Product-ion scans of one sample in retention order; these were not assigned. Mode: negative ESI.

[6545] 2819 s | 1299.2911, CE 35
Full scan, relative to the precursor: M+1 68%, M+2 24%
strong (>30%): 648.755 685.310 1063.415 1209.744
medium (5-30%): 722.365 1194.419 1229.969

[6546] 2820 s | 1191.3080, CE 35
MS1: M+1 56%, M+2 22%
strong (>30%): 594.890 877.823 1172.471
medium (5-30%): 498.964 903.482

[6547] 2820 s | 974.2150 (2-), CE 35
strong (>30%): 683.869 811.188 929.424 930.262 938.376 955.945
medium (5-30%): 360.040 431.230 540.414 542.482 595.496 661.527 669.392 694.149 763.922 767.416 772.174 836.490 884.710 887.590 925.087 951.906

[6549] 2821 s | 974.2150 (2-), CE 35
strong (>30%): 930.614
medium (5-30%): 380.082 453.254 518.525 606.092 629.038 736.160 746.134 763.613 768.250 769.092 795.515 837.092 848.320 908.637 914.143 929.964 944.412 951.792 956.062 1255.363 1764.449

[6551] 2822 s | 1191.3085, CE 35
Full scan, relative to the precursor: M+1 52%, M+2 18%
strong (>30%): 730.030 817.410 846.444 1160.156
medium (5-30%): 967.452 982.362 1071.140 1147.394

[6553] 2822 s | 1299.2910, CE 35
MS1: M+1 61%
strong (>30%): 605.204 606.296 649.065
medium (5-30%): 436.066 545.267 546.515 564.340 649.978 1008.574 1212.108 1214.149 1255.144 1263.496 1265.769

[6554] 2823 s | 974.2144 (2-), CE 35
strong (>30%): 542.375 605.268 646.810 902.331 929.586 930.392 951.849 955.864
medium (5-30%): 404.396 412.327 507.316 595.035 649.607 679.217 715.068 793.740 811.559 864.476 882.555 887.025 905.493 913.404

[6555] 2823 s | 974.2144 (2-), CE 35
strong (>30%): 598.265 915.447 930.382 938.360
medium (5-30%): 470.119 487.654 506.095 542.361 575.724 653.600 701.306 711.525 713.369 755.411 798.477 824.679 858.463 926.311 944.159 955.758 1162.427 1665.573

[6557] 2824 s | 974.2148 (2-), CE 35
strong (>30%): 506.455 605.422 640.486 798.268 812.477 827.358 834.464 850.285 930.178 943.929 952.285 958.989 1282.099 1299.294
medium (5-30%): 377.055 876.307 888.426 893.615 926.339 928.523 939.344 956.162

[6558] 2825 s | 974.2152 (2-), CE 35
strong (>30%): 765.211 793.515 798.151 913.035 929.389 930.267 955.532
medium (5-30%): 427.558 469.539 520.222 551.936 578.273 702.254 795.761 799.725 856.278 886.094 893.513 901.688 911.121 914.205 914.917

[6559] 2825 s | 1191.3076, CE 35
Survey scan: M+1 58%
strong (>30%): 659.262 1029.210 1173.410
medium (5-30%): 397.777 400.359 595.855 610.189 649.206 833.497 903.380 923.214 940.097 959.997 1003.830 1059.468 1060.262 1162.576

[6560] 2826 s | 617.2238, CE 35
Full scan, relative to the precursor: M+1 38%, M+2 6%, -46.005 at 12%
strong (>30%): 269.207 485.164
medium (5-30%): 289.054 341.031 347.093 383.198 395.122 397.164 425.107 436.474 455.075 467.105 482.201 487.257 497.346 530.959 536.247 557.185 572.200 573.240 587.240 596.918

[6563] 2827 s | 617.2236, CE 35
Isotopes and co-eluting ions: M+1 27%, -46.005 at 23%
strong (>30%): 269.049 424.915 485.161
medium (5-30%): 241.102 271.150 289.199 347.123 367.264 383.297 395.162 397.210 439.269 455.240 467.166 496.993 556.991 558.698 573.467 587.242 597.231 598.715
weak (<5%): 486.157

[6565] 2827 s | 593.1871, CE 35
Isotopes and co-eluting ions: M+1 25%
strong (>30%): 563.270
medium (5-30%): 284.046 299.102

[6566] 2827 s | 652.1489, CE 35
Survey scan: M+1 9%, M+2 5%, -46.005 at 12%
strong (>30%): 608.132
medium (5-30%): 313.187 314.259 606.422
weak (<5%): 361.228

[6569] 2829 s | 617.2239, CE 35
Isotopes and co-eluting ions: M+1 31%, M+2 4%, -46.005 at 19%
strong (>30%): 485.026
medium (5-30%): 269.099 347.080 383.058 395.173 412.338 424.879 437.047 441.308 451.340 455.244 466.957 497.151 513.519 572.491 573.351 574.717 579.327 587.104 597.320 599.287 600.524

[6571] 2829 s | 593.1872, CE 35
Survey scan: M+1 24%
strong (>30%): 563.255
medium (5-30%): 299.182
weak (<5%): 284.072

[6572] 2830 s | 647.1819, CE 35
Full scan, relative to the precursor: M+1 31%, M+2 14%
strong (>30%): 344.189 452.421 515.313 584.779 610.369 617.027 628.471 629.305
medium (5-30%): 252.865 293.223 375.143 377.275 399.151 468.532 470.120 473.470 499.857 518.153 525.211 567.228 574.290 603.439

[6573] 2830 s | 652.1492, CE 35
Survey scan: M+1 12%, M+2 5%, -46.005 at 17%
strong (>30%): 608.237
medium (5-30%): 313.181 314.306 606.082 607.165
weak (<5%): 361.349

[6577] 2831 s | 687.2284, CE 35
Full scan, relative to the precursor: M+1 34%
strong (>30%): 311.117 312.205 658.334 670.387
medium (5-30%): 463.315 464.345 657.251 669.291
weak (<5%): 331.292

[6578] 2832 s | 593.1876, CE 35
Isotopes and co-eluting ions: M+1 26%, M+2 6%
strong (>30%): 299.175 563.293
medium (5-30%): 284.034

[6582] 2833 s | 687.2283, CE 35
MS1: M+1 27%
strong (>30%): 311.131 657.301 658.269 669.285 670.282
medium (5-30%): 312.238 463.164
weak (<5%): 331.300 464.296

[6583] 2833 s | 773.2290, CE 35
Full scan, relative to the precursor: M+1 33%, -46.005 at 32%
strong (>30%): 361.278 383.144 417.237 577.184 643.459 684.617 711.677 727.287 728.596 729.318 754.779 755.509
medium (5-30%): 311.133 389.221 450.904 567.445 578.493 686.571 687.311 719.281 725.196 750.028

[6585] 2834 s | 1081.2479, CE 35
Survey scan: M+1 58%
strong (>30%): 418.185 458.166 718.848 867.329 901.411 919.345 987.968 996.775 1032.042 1063.318
medium (5-30%): 353.277 508.449 640.184 663.503 677.063 740.500 775.984 808.133 818.593 852.622 1033.423 1044.423

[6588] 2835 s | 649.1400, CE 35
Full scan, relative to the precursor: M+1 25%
strong (>30%): 313.190 607.157
medium (5-30%): 361.229 605.522 632.443
weak (<5%): 347.410 475.515

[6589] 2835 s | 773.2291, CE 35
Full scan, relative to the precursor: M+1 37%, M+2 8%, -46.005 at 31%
strong (>30%): 355.175 361.354 569.322 577.329 667.168 677.461 687.166 699.409 728.477 729.349 742.993 754.753 755.423
medium (5-30%): 311.197 337.118 377.071 390.276 608.418 611.346 685.334 711.531 727.104

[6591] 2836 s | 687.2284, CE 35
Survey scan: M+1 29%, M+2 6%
strong (>30%): 311.129 657.307 658.354 669.324 670.315
medium (5-30%): 312.221 331.223 463.169 464.255

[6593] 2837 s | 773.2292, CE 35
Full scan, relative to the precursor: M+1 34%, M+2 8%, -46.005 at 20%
strong (>30%): 355.078 577.192 623.416 729.223 743.345 754.492 755.267
medium (5-30%): 351.744 361.385 373.137 417.476 448.410 563.334 567.182 575.360 610.621 625.126 635.245 639.356 641.180 653.380 725.309

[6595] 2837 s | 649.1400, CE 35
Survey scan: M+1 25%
strong (>30%): 313.139 633.302
medium (5-30%): 192.878 315.033 359.012 425.193 442.733 471.309 474.567 489.433 497.171 514.244 563.463 584.668 590.496 593.474 605.423 606.699 607.396 614.260 615.462 636.505

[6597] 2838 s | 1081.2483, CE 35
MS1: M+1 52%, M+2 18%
strong (>30%): 565.022 640.603 754.226 782.837 1031.237 1051.326 1063.285
medium (5-30%): 457.224 513.380 638.875 725.428 772.164 853.452 1021.612

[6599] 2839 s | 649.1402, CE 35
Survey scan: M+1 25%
strong (>30%): 605.207

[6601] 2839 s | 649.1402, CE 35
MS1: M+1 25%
strong (>30%): 209.131 300.062 313.279 347.234 485.466 570.450 607.422 633.396
medium (5-30%): 192.964 311.274 337.326 399.245 446.019 452.133 470.020 487.353 505.265 509.166 551.267 605.351 608.326 614.796

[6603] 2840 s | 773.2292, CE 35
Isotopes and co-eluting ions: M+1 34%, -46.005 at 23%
strong (>30%): 540.119 552.169 576.385 586.534 658.427 700.510 715.310 730.127 737.403 756.032
medium (5-30%): 252.958 257.036 337.126 431.344 479.653 518.142 623.414 648.456 686.278 714.194 738.130 746.381

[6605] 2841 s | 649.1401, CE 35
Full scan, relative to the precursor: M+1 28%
strong (>30%): 605.210

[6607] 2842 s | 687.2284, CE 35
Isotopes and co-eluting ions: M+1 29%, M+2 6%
strong (>30%): 311.171 657.336 669.281
medium (5-30%): 331.205 463.207

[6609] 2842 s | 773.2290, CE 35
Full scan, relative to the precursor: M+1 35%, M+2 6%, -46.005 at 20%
strong (>30%): 324.332 431.269 453.184 564.443 577.190 580.146 598.749 648.645 651.386 689.522 711.377 729.756 756.373
medium (5-30%): 429.235 523.898 546.109 551.445 586.487 663.981 667.460 694.488 730.454

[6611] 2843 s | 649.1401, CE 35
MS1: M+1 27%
strong (>30%): 605.224

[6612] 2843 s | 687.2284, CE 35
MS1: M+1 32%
strong (>30%): 311.157 657.292 669.264
medium (5-30%): 463.189
weak (<5%): 331.212 563.342

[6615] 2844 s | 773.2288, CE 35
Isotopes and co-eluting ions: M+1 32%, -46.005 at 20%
strong (>30%): 563.460 686.070 694.303 711.801 730.386 737.851 756.282
medium (5-30%): 311.333 404.157 431.256 506.338 546.253 572.326 611.546 612.581 641.930 662.044 682.790 692.151 728.207 743.173 760.249

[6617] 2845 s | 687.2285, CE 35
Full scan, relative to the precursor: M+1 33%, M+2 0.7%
strong (>30%): 311.101 657.232 669.250
medium (5-30%): 331.215 463.169

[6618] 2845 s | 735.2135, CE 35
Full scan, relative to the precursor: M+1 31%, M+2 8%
strong (>30%): 563.241
medium (5-30%): 269.092 545.236 717.247

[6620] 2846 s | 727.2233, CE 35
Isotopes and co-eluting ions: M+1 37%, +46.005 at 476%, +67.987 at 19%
strong (>30%): 565.240 708.503
medium (5-30%): 475.528 517.257 547.198 549.483 550.384 607.394 637.067 696.454 697.259 709.501
weak (<5%): 369.185 551.386 589.145 691.188 695.363

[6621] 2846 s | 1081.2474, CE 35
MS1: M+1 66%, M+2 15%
strong (>30%): 501.168 639.326 900.916 992.902 1063.475
medium (5-30%): 563.507 565.285 614.481 647.697 808.669 820.240 853.703 952.263 985.449 1001.919 1037.703

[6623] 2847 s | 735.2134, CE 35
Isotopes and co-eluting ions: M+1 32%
strong (>30%): 563.261
medium (5-30%): 269.159 545.277 717.301
weak (<5%): 465.322 657.221

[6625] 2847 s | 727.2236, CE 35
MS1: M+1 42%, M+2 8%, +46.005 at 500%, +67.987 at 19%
strong (>30%): 547.322 565.253 607.326 708.403
medium (5-30%): 473.323 485.378 517.414 549.961 550.605 575.705 589.504 697.098 709.288
weak (<5%): 323.090

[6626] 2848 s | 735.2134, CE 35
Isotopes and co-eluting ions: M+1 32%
strong (>30%): 563.254 564.273
medium (5-30%): 269.111 270.153 545.238 546.255 717.312 718.375
weak (<5%): 465.329

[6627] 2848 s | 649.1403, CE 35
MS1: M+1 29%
strong (>30%): 505.473 516.994 605.424 606.233 632.486
medium (5-30%): 277.790 357.352 377.303 590.341 604.163 622.168 631.414

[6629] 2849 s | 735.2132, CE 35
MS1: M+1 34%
strong (>30%): 563.211
medium (5-30%): 269.144 545.221 717.331

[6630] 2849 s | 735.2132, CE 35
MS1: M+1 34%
strong (>30%): 563.255 564.218
medium (5-30%): 269.124 270.180 545.291 546.262 718.296

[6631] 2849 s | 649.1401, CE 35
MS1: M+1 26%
strong (>30%): 335.048 481.919 514.290 560.234 571.368 583.828 605.995
medium (5-30%): 311.000 379.212 380.040 431.046 448.336 516.442 521.336 632.456 633.678 635.472

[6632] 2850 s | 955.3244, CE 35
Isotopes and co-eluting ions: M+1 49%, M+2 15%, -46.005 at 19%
strong (>30%): 793.250 911.271
medium (5-30%): 450.103 531.411 593.701 616.450 767.077 837.523 867.178 923.671 937.485
weak (<5%): 448.284 523.196 728.468 881.159 935.457

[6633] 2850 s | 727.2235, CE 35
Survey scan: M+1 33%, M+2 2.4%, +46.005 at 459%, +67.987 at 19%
strong (>30%): 547.243 565.357 607.310
medium (5-30%): 308.261 517.214 535.433 550.536 551.490 591.247 621.321 653.584 667.326 697.357 708.426 709.443
weak (<5%): 476.469 505.584 513.543 637.526

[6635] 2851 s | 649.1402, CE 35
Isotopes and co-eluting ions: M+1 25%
strong (>30%): 305.190 392.938 411.167 434.188 450.461 488.475 500.432 517.442 521.131 606.302
medium (5-30%): 360.211 399.313 444.397 487.160 509.464 605.318 614.398

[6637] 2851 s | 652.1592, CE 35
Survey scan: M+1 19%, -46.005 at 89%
strong (>30%): 606.329 608.365
medium (5-30%): 607.597

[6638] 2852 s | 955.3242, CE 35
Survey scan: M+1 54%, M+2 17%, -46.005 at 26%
strong (>30%): 793.183 883.618 911.311
medium (5-30%): 447.229 450.504 470.021 638.132 750.593 761.435 808.333 810.556 936.264 937.232
weak (<5%): 448.431 449.875 526.925 631.283 753.229 777.181 791.517 821.453 907.474

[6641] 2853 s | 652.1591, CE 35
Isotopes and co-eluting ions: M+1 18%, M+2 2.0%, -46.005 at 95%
strong (>30%): 608.266
medium (5-30%): 489.334 607.168 633.158
weak (<5%): 606.155 616.369

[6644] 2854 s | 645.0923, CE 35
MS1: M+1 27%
strong (>30%): 375.121
medium (5-30%): 269.152

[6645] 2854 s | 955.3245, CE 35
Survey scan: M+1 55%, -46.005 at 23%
strong (>30%): 883.371 911.334
medium (5-30%): 313.115 450.106 472.960 488.301 506.159 531.686 561.512 568.246 598.963 633.791 679.341 752.825 761.386 793.350 873.805 897.237 907.685 909.408 923.731 935.423

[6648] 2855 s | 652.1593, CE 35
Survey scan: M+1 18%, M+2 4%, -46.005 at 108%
strong (>30%): 607.278 608.319
medium (5-30%): 605.261 606.242 633.363
weak (<5%): 383.096 634.697

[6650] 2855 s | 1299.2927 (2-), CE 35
strong (>30%): 691.781

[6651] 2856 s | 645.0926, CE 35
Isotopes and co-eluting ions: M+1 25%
strong (>30%): 375.101
medium (5-30%): 269.060
weak (<5%): 563.218

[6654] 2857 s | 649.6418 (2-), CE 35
strong (>30%): 377.212 379.254 605.097
medium (5-30%): 271.174 378.144 380.193 443.440 445.436 488.812 569.443 571.427 575.263 605.723 606.902 613.652 631.453

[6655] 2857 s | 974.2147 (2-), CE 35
strong (>30%): 467.440 811.266 929.123
medium (5-30%): 488.288 561.228 649.340 704.550 732.279 743.722 797.620 829.480 887.084 893.245 910.079 912.195 917.540 925.453 929.821 930.466 938.419 955.431 956.222

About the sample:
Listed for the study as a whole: Petroselinum crispum, blank sample
MS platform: LTQ-FT (Thermo Fisher Scientific)
Sample: treatment: cultivation shelf grown, 34S labeled; tissue: root; organism: Petroselinum crispum; cultivar: Paramount
Dataset: LC-MS analysis of parsley
